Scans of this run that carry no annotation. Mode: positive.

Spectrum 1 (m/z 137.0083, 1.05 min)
97.9932	999
106.9982	637
116.0023	346
89.9766	76
97.9684	71
118.0114	70
116.9307	67
115.9813	62
98.0551	61
121.0338	61
107.9957	60
100.0036	59
100.9917	57
116.9049	56
98.9896	55
134.9174	52
120.9747	51
66.0771	48
99.0113	48
109.0105	47

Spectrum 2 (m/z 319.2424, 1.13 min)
162.9708	999
240.9845	509
180.9811	237
163.9749	180
242.9875	114
164.9687	104
273.1786	88
161.9668	78
241.9887	78
146.0005	68
244.9691	64
259.0042	61
133.0823	58
179.9458	57
200.1269	55
239.9424	53
147.0799	51
128.1127	50
229.1286	49
147.9453	48
234.9862	47
181.9725	44

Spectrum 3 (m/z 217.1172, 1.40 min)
136.9995	999
146.0052	434
97.9929	239
106.9987	211
176.0074	187
137.9971	180
147.0029	134
98.9915	86
178.9436	76
116.0022	75
140.9939	71
134.9552	68
138.9984	58
107.9959	51
196.9608	42
148.0065	40
169.9771	37
99.9941	36
178.0047	36
195.9844	35
161.1907	34
215.1264	33

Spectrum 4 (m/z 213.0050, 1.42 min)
137.0003	999
146.0055	664
176.0058	363
97.9918	362
135.0497	231
106.9974	203
137.9966	97
116.0041	90
125.9845	86
133.9631	66
169.1385	59
155.0069	58
134.9786	55
166.0487	51
177.0066	49
147.0050	47
197.0444	47
137.0512	46
162.9693	46
130.0210	45
198.1607	45
118.9559	44

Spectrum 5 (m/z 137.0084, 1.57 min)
97.9929	999
107.0000	545
116.0040	347
101.0017	55
107.9998	48
109.9800	48
108.9955	47
98.9885	47
107.0834	47
90.0031	45
101.1358	45
116.9953	45
99.9881	44
125.0069	44
105.9762	43
134.9711	43
93.0054	42
98.9381	40
114.9697	39
110.0113	38
98.9539	37
100.9277	35

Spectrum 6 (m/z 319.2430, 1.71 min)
162.9716	999
240.9856	574
180.9827	187
164.9640	135
241.9874	122
242.9753	121
271.0511	90
199.9495	85
241.0282	82
197.9785	81
126.9484	79
187.1068	76
163.9749	72
166.9134	71
272.9155	71
317.2233	68
190.9624	66
159.1101	63
243.9390	61
317.3191	61
116.9662	50

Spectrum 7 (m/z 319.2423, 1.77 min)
240.9866	999
162.9723	972
164.9709	153
241.9928	138
180.9843	91
242.9829	87
200.9705	74
182.9793	53
208.9476	30
127.9236	30
240.9456	29
49.0633	28
179.9619	27
244.9038	27
257.9812	27
317.2145	27
223.1637	26
299.0855	26
122.0233	25
167.9900	25
248.9819	25
260.8599	25

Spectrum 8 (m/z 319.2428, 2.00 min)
240.9855	999
162.9723	843
180.9830	157
164.9678	118
258.9940	65
242.9827	53
163.9748	49
241.9920	46
209.0684	44
317.2130	42
218.9778	39
167.9951	38
239.1015	36
262.0505	35
244.9691	34
188.2001	32
241.1247	31
138.9641	30
272.0219	30
158.9545	30
198.9910	30
172.0018	29

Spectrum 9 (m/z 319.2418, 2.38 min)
162.9716	999
240.9837	478
164.9730	126
242.9844	79
258.9910	73
276.0680	73
317.2055	69
180.9805	66
182.9943	66
231.9755	60
147.9458	58
150.8720	58
163.9797	58
149.9664	57
198.8619	51

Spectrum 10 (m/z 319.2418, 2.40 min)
162.9724	999
240.9864	843
163.9762	132
242.9808	109
164.9684	94
241.9923	79
180.9801	74
239.9803	52
137.0033	49
161.9622	48
166.9686	48
239.1478	47
153.0015	46
265.1204	45
209.9846	44
317.0428	44
242.1312	41
284.8607	41
181.9780	40
280.9206	40
239.0862	40
258.9944	39

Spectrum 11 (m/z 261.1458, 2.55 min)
219.0959	999
180.9447	711
218.9440	690
178.9451	535
197.9677	528
180.0821	458
250.9679	436
183.9530	422
259.1086	422
231.0549	408
105.9454	394
134.9692	380
219.9388	380
184.0486	359
228.1387	359
165.1209	338
200.9574	338
179.9566	331
196.9485	331
106.9969	324
259.1526	317
202.0320	310

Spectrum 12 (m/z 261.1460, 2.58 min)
219.0996	999
219.9332	809
185.1131	678
184.0233	481
134.9632	437
203.0916	437
201.0348	416
166.9471	394
186.7805	386
238.0198	379
194.9633	372
217.9323	364
202.1227	357
176.9894	343
229.0386	343
148.9713	335
134.9811	328
186.9525	328
259.1209	328
137.9619	321
141.0508	321
182.9729	321

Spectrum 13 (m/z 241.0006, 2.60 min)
162.9706	999
180.9845	343
164.9674	165
218.9321	130
101.9499	126
181.9832	111
116.9650	101
163.9772	101
195.0157	94
161.1273	92
165.0517	92
167.0651	92
156.9832	82
202.9126	80
239.1507	75
200.0001	69

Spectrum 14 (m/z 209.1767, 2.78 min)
207.1465	999
139.0853	662
130.1221	448
148.0734	198
151.0747	196
121.1013	155
105.0688	148
157.0478	139
170.0260	137
181.0819	137
168.0464	134
180.0656	134
171.0553	132
159.0596	130
128.0426	125
142.0212	125
149.0608	125
151.9714	125
106.0705	123
179.0495	123
135.0779	120
207.0871	120

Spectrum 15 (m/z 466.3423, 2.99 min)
412.2794	999
430.2909	604
413.2820	499
337.2493	347
213.1640	331
431.2917	269
308.9104	178
409.1593	167
209.1314	158
225.1619	156
171.1128	154
339.2582	147
414.2909	147
227.1774	143
389.1380	130
91.0540	126
188.1182	124
432.3044	119
233.1288	117
325.0378	117
386.0717	117
205.0532	115

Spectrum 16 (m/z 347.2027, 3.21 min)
345.1662	999
260.1355	583
301.1405	369
165.0513	318
205.0834	258
207.0976	254
329.1679	254
303.1553	225
229.1181	196
345.1198	189
208.1085	165
236.1009	165
285.1816	156
217.0849	154
241.1248	154
211.1486	153
267.1042	153
203.1015	151
220.1059	144
204.1110	142
258.1283	142
246.1182	134

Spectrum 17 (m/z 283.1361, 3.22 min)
203.1032	999
204.1072	261
223.1306	220
205.1194	215
253.2464	116
240.9891	108
162.9722	105
263.1639	105
235.2061	103
147.0028	101
139.1120	97
155.0889	97
235.0626	97
201.0544	95
223.0801	95
126.0946	92
163.0736	92
209.1866	92
203.1482	90
247.0953	90
252.2275	90
276.1045	90

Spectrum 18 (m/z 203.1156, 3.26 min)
162.9732	999
180.9832	503
127.0270	422
184.1297	348
151.0359	341
154.1979	323
201.1307	317
188.0829	298
108.0267	279
109.0691	279
141.0649	279
159.0765	273
157.0682	242
166.9830	236
168.9848	236
117.0620	230
183.0267	223
153.0375	217

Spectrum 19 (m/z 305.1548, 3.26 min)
271.1792	999
191.1072	961
303.1183	873
195.0466	734
278.0924	734
191.0589	695
197.1229	695
137.0936	683
145.1026	683
284.1256	671
290.1863	645
264.1751	632
170.0135	620
283.1182	620
261.0851	607
141.0886	594
121.8563	582
146.0602	582
154.0250	582
169.0080	582
173.0948	582
182.0586	582

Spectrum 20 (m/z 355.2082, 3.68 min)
353.2252	999
265.1387	640
235.1294	542
273.1839	529
295.1635	509
277.1833	392
302.1079	392
195.1074	385
177.1322	372
148.0106	366
185.1245	366
211.0772	366
261.0557	359
275.1964	352
107.0482	333
164.1145	333
204.1022	333
179.0710	326
259.2099	326
137.0933	320
200.0591	320
260.0597	320

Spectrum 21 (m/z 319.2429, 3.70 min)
162.9711	999
240.9864	373
180.9818	194
145.0982	165
163.9729	131
303.2221	106
275.1920	96
141.0363	89
118.9493	87
117.0704	83
187.1586	83
225.1570	82
239.0428	82
204.0510	79
237.1142	79
134.9785	77
137.0962	74
215.1407	74
241.2234	74
317.3188	74
162.0608	70
123.0807	68

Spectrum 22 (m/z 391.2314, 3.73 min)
193.0850	999
247.1312	838
303.1172	747
229.1359	652
151.0376	624
389.1911	566
245.1091	561
389.2245	561
205.0794	509
305.1349	509
275.1279	495
191.1009	462
257.1468	462
304.1241	433
288.1894	423
346.1704	419
187.0715	404
233.1127	400
389.1426	395
229.0767	390
223.1341	386
373.1805	386

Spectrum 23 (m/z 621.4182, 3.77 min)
383.0118	999
341.2017	866
225.0706	822
235.0564	764
619.3289	764
335.1443	734
463.2596	734
165.0211	720
333.0997	720
439.1888	720
541.2501	676
303.0533	661
521.2498	661
313.0225	646
580.0433	631
186.1416	617
367.2033	617
381.1405	617
398.1668	617
489.2619	617
174.0254	602
188.9846	602

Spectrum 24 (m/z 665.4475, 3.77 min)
438.1931	999
437.1910	834
412.0752	670
109.0718	615
557.2676	615
472.0486	582
441.0761	571
290.1725	549
354.1230	549
138.0950	538
119.0797	527
300.1223	516
303.1018	505
189.1022	494
205.0247	494
619.3318	483
548.3065	472
339.1294	461
348.1891	461
361.1993	461
136.0793	450
194.1052	450

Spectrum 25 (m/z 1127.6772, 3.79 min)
437.1911	999
438.1956	497
713.3982	232
439.1927	69
714.4083	51
715.4102	46
440.2032	40
438.7256	37
708.1545	35
789.9807	35
722.3082	34
401.6657	33
207.1391	32
1083.8999	32
660.2200	31
354.9214	30
267.2213	30
353.2212	30
401.0078	29
577.3290	29
600.5704	29
468.1134	28

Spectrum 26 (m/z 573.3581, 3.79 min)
555.3737	999
185.1510	592
201.0350	569
345.1100	546
317.0995	454
248.0880	446
301.0982	438
371.1665	438
186.1607	407
250.0890	407
257.1189	407
373.1373	400
388.1552	392
402.1844	392
499.1562	384
159.0801	377
259.0789	377
312.2732	369
263.1247	361
270.0757	361
247.1266	353
433.1660	353

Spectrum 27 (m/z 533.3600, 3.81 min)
236.1493	999
514.3772	821
402.2603	486
515.3859	454
290.1638	421
404.2458	389
403.2474	362
516.3802	356
333.1694	345
200.0653	335
160.0940	318
291.9115	313
498.3769	308
375.1771	302
237.1946	297
223.0303	270
293.0518	270
130.0804	265
372.2421	265
147.0126	254
237.1149	254
360.1719	254

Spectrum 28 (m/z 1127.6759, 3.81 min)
437.1925	999
438.1976	337
713.4032	132
439.1993	93
714.3982	82
437.3087	32
436.0794	24
438.7185	23
729.4195	22
357.6719	21
438.5079	21
1112.5396	20

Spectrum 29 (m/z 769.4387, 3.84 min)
437.1902	999
438.1942	358
355.1845	258
439.2060	109
356.1889	96
355.2822	81
359.2156	61
454.1641	58
357.1995	53
253.1612	50
249.0423	43
341.1362	43
466.5651	42
485.1947	42
145.0644	42
353.1708	42
134.9928	41
226.9501	41
279.1182	40
363.2152	40
47.9585	39
175.1066	39

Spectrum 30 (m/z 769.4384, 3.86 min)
437.1927	999
355.1862	268
438.1960	217
439.1964	72
356.1903	63
357.1931	39
277.1267	28
769.4360	26

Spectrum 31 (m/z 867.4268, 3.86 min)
453.1665	999
454.1673	359
455.1688	135
437.1952	76
141.0910	40
744.2003	40
335.0647	38
503.0946	37
460.1770	37
701.3555	37
357.1638	36
452.1472	36
206.0922	35
597.3464	34
325.8785	34
456.2744	34
159.1179	32
301.1132	32
366.2407	32
175.1013	31
401.0919	31
368.9576	31

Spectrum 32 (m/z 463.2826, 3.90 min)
172.0341	999
186.0502	853
274.1725	792
247.1912	767
253.1800	706
224.0746	670
461.2425	645
277.0612	621
212.0723	609
310.1245	609
319.1551	609
135.0066	597
329.1713	584
133.0572	572
333.2164	572
185.0545	560
191.1470	560
199.1457	560
314.9026	560
228.0306	536
333.1776	536
293.0959	524

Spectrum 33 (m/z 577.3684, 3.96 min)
353.2680	999
575.3130	769
335.2503	614
145.0954	533
354.2709	493
233.1120	486
574.3870	472
261.2171	465
305.1728	439
171.0869	418
434.1692	405
508.6540	405
543.3130	405
193.2274	398
131.0855	385
212.1476	378
345.9573	378
436.2078	378
278.1455	371
311.2611	364
449.3411	364
194.0860	358

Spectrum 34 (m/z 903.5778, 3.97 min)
463.2566	999
464.2572	329
535.2896	120
465.2579	95
401.2327	42
403.1390	40
138.0320	39
296.9691	39
389.1677	39
131.0787	38
212.0751	38
201.0432	38
579.2867	38
356.2276	37
368.9344	37
419.7633	36
444.4772	35
451.1486	35
758.8770	35
382.1985	34
463.4244	34
340.1550	34

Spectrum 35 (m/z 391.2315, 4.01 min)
303.1205	999
193.0825	655
287.1601	628
247.1265	445
245.1126	330
151.0357	326
357.2029	326
231.0997	256
304.1223	239
191.0663	222
358.2053	199
288.1628	179
285.1105	176
389.1611	166
205.0835	160
175.0703	155
199.0735	153
305.1319	150
135.0791	137
208.0629	129
289.1327	129
373.1972	122

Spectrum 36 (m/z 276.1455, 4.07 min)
130.9995	999
187.1534	927
131.0879	919
105.0696	848
256.1753	829
161.1346	714
183.1149	642
207.1421	642
274.1547	544
156.0920	535
171.1313	508
197.1006	508
249.0798	500
120.0919	482
143.1005	482
166.1277	482
103.0200	473
161.9118	473
172.1169	473
235.0536	473
217.1133	464
144.9805	455

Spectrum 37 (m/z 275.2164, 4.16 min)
173.1302	999
257.1887	954
239.1775	901
131.0841	876
145.1010	804
119.0836	798
229.1597	746
161.1320	720
175.1489	616
133.0986	603
163.1097	603
235.1335	590
105.0652	525
143.0814	525
153.0905	512
273.1848	506
213.1591	500
117.0673	493
197.1165	493
162.1349	467
141.0668	454
183.1111	454

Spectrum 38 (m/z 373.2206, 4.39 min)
193.0809	999
286.1553	943
327.1522	931
293.2072	874
227.1014	664
233.1101	467
287.1549	387
329.1652	367
285.1077	354
299.1591	346
287.1832	338
194.0816	326
255.1661	314
356.1911	302
297.1773	282
135.0781	270
113.0929	242
155.0864	242
206.0898	242
242.1210	242
371.2594	242
137.0577	234

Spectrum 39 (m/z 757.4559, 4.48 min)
391.2065	999
345.1667	457
233.1136	400
392.2096	202
245.1173	143
193.0818	107
373.1954	104
199.0693	89
346.1692	82
389.1771	72
181.0770	62
357.1983	62
194.0823	61
357.1633	58
393.2146	57
299.1611	51
335.1298	48
348.2078	47
319.1690	45
407.1931	45
198.0656	44
205.0870	44

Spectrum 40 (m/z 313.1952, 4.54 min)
311.1609	999
157.0991	731
107.9668	715
311.2527	666
261.2139	650
235.0933	609
121.1027	512
258.1893	487
194.0999	479
227.1179	479
236.0005	471
258.1381	455
277.2059	455
279.1424	447
207.0619	438
214.0129	430
279.2244	430
175.0670	422
279.1922	422
165.0878	414
81.8812	406
206.0293	398

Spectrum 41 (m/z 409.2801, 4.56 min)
280.1630	999
331.1865	394
321.1669	289
156.0322	213
332.1932	193
391.2417	184
407.1797	182
322.1628	181
245.1145	169
297.1720	166
269.1377	155
171.0140	152
281.1658	152
281.1426	149
392.2468	145
364.1665	133
407.2403	130
323.1217	129
249.0861	126
313.1758	119
312.1499	113
250.0872	112

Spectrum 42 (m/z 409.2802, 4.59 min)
280.1628	999
331.1871	572
321.1641	541
329.1413	298
281.1332	290
156.0310	261
315.1668	220
407.1872	198
313.1754	176
239.0899	168
392.2441	145
240.1302	142
312.1483	133
332.1852	132
206.0863	128
391.2442	126
209.0574	122
165.0439	117
281.1668	116
297.1652	114
295.1500	106
283.0925	102

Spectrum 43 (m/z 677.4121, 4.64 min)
515.3174	999
267.1430	307
329.1413	258
352.1667	253
345.1725	226
497.1560	222
295.1913	217
516.3672	213
177.0182	208
516.3151	208
497.3157	199
147.1161	194
320.2293	190
348.0925	190
474.3344	190
307.1415	185
363.0361	185
390.2673	185
525.7899	185
657.1494	185
158.1074	181
225.0556	181

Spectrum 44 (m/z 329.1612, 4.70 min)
165.0506	999
166.0552	142
153.0481	94
247.0261	94
95.0103	91
221.1137	91
222.1359	89
312.0758	87
164.0355	85
238.1636	85
143.0931	83
201.1557	83
116.9929	81
123.0476	81
213.1266	81
257.2480	81
115.9876	80
251.1536	78
227.1024	76
127.0515	74
162.1242	74
239.2275	74

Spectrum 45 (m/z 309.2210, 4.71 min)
235.1313	999
121.0610	861
194.1264	539
293.2065	383
291.1910	252
236.1356	224
179.0632	210
165.0902	208
289.1756	171
275.2074	169
223.1243	163
206.1291	157
225.0557	144
307.1919	136
109.0988	134
291.2653	132
294.2057	132
165.0529	130
280.0872	126
217.1102	116
233.1835	116
229.0444	112

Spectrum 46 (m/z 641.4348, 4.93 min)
333.2027	999
331.1815	310
355.1868	243
334.2035	178
279.1247	171
207.0967	146
206.1279	142
246.1561	127
287.1589	127
315.1906	120
218.0793	110
349.1681	110
286.1591	105
357.1396	105
525.2388	103
572.3477	103
311.1805	94
453.2015	94
133.0595	91
278.0760	89
325.1648	87
335.2099	87

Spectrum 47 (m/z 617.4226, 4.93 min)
333.2028	999
309.2031	754
207.0975	386
334.2061	294
310.2028	251
331.1834	242
331.1575	212
287.1576	208
325.1692	148
149.0953	133
211.0643	111
316.2038	99
127.0585	97
298.1709	97
223.1334	94
246.1560	94
345.1843	94
179.1007	92
181.9997	92
315.1867	92
304.1878	90
243.1266	86

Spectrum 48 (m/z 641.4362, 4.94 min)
333.2015	999
331.1794	310
315.1879	266
207.0970	176
355.1802	173
287.1578	149
246.1577	129
150.0665	124
334.2089	108
229.0819	100
309.1439	96
332.1895	94
383.6942	92
257.1190	82
113.0994	81
300.0261	81
335.2079	81
223.1341	80
309.2839	76
357.1433	73
239.1479	72
338.1318	72

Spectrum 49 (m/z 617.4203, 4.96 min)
333.2030	999
207.0997	701
309.2023	668
331.1824	403
334.2075	274
310.2032	206
315.1927	200
206.1242	155
195.0994	140
313.1662	140
325.1601	134
229.0784	133
308.1613	129
208.0994	127
305.1431	125
209.1262	120
316.1960	101
448.1143	101
306.7758	96
316.0869	91
462.4124	91
491.6646	91

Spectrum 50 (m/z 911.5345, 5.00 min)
601.2601	999
602.2603	165
313.1702	103
595.2515	84
231.1333	78
603.2582	78
784.2618	77
353.2636	72
642.3658	70
604.2580	68
599.2415	67
211.0587	65
288.0775	65
909.4883	65
294.0536	64
570.4197	64
439.0676	62
580.2731	62
601.1942	62
602.6053	62
559.2942	61
597.2573	61

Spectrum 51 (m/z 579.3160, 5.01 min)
353.2657	999
354.2677	246
291.1891	150
577.3356	129
275.1990	111
293.2115	97
291.1243	92
287.2199	84
389.3043	82
467.2782	79
230.9915	76
551.1244	76
307.1223	71
359.7063	69
561.2751	68
100.9355	66
51.9256	64
221.1528	64
435.2430	64
223.1366	63
236.0336	63
317.0706	63

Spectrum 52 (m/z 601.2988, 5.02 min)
275.2008	999
270.9863	815
291.1917	584
235.1690	389
271.0148	338
315.1939	318
109.0987	287
143.0845	287
137.0956	266
195.1379	266
293.1974	266
272.2909	261
406.1088	261
334.1973	256
229.1615	251
331.1878	251
363.2937	251
399.3309	251
545.3690	251
543.0011	246
158.0272	241
287.1187	241

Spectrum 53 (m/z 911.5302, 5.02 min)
601.2601	999
602.2614	483
603.2559	214
353.2604	173
264.9633	152
597.2490	134
907.4586	113
600.2523	102
909.4493	102
604.2627	100
595.2510	98
135.0826	95
307.1796	93
386.1925	93
641.7350	87
331.1081	85
515.2593	84
579.2671	84
260.9041	82
211.0672	80
215.0327	80
229.0832	80

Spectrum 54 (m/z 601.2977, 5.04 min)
270.9843	999
339.2891	871
275.1991	821
345.0229	653
575.4464	544
173.1262	534
264.1265	524
501.1274	514
283.2038	485
265.1172	475
189.0230	465
155.1038	445
135.0019	435
331.1595	425
530.3642	425
453.3495	415
318.2170	406
599.3400	406
595.8340	396
147.1138	386
163.0711	386
263.1732	386

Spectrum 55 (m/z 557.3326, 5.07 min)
313.2719	999
331.2821	571
239.2346	481
314.2762	236
332.2823	138
95.0820	104
465.2457	101
240.2344	86
257.2459	79
109.1005	62
505.1147	39
157.1557	35
107.0877	34
315.2888	34
117.0880	33
269.2362	33
258.2583	33
409.2286	33
240.7761	32
498.1740	32
149.1318	31
428.2596	31

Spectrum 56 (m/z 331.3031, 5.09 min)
247.1299	999
204.1089	267
207.0979	182
248.1310	125
287.1573	89
135.0744	81
205.1157	77
206.1269	73
313.2767	58
121.0249	56
221.1115	55
208.1009	45
315.1902	43
245.1110	42
329.2229	40
275.2045	39
251.0901	39
235.1333	37
245.1436	36
239.2349	35
207.1336	33
246.1199	33

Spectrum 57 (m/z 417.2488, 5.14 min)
219.0979	999
245.1135	696
259.1288	502
371.1811	326
220.1010	219
179.0655	216
313.1757	168
372.1889	134
353.1689	121
289.1406	107
207.0957	100
199.0704	96
178.0923	95
158.0653	87
399.2117	75
175.0717	73
247.1305	71
373.1826	70
312.1638	70
383.2232	69
257.1505	65
285.1483	65

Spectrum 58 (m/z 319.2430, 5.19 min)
260.1020	999
240.9859	659
162.9717	581
299.2017	568
317.2094	491
147.1154	438
147.0781	434
273.1806	410
278.1450	336
209.1294	326
186.1388	308
195.1148	298
163.9769	294
159.1125	287
109.0613	277
107.0771	270
207.1397	266
173.0907	259
173.1322	259
273.1456	256
201.1213	249
127.0739	242

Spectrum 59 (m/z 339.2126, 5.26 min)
277.1788	999
137.0586	316
278.1787	298
109.0988	195
337.1368	126
109.0624	114
201.0430	96
231.1713	92
159.1126	84
219.1413	82
173.1339	81
227.0336	78
105.9618	75
74.9922	74
203.1736	69
183.1154	67
190.0889	65
269.1573	63
165.1234	62
245.1810	62
279.1876	62
293.2061	62

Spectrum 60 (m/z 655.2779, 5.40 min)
568.2247	999
569.2272	656
553.2162	541
524.2000	527
523.1919	467
653.2323	393
107.0833	378
525.2035	368
551.2343	333
540.2250	323
509.2048	318
519.2294	308
533.2134	268
73.9342	258
159.1150	258
158.1124	253
511.2438	249
539.2242	249
284.1688	243
424.2028	243
159.0949	239
582.1813	239

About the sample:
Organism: Cyanobacteria
Mass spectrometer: maXis
Study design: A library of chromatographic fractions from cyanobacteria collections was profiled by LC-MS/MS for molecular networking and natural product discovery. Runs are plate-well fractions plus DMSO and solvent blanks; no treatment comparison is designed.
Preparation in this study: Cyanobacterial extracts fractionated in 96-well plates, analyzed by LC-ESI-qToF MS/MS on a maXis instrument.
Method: LC-ESI-qToF MS/MS, maXis
Project: Cyanobacteria
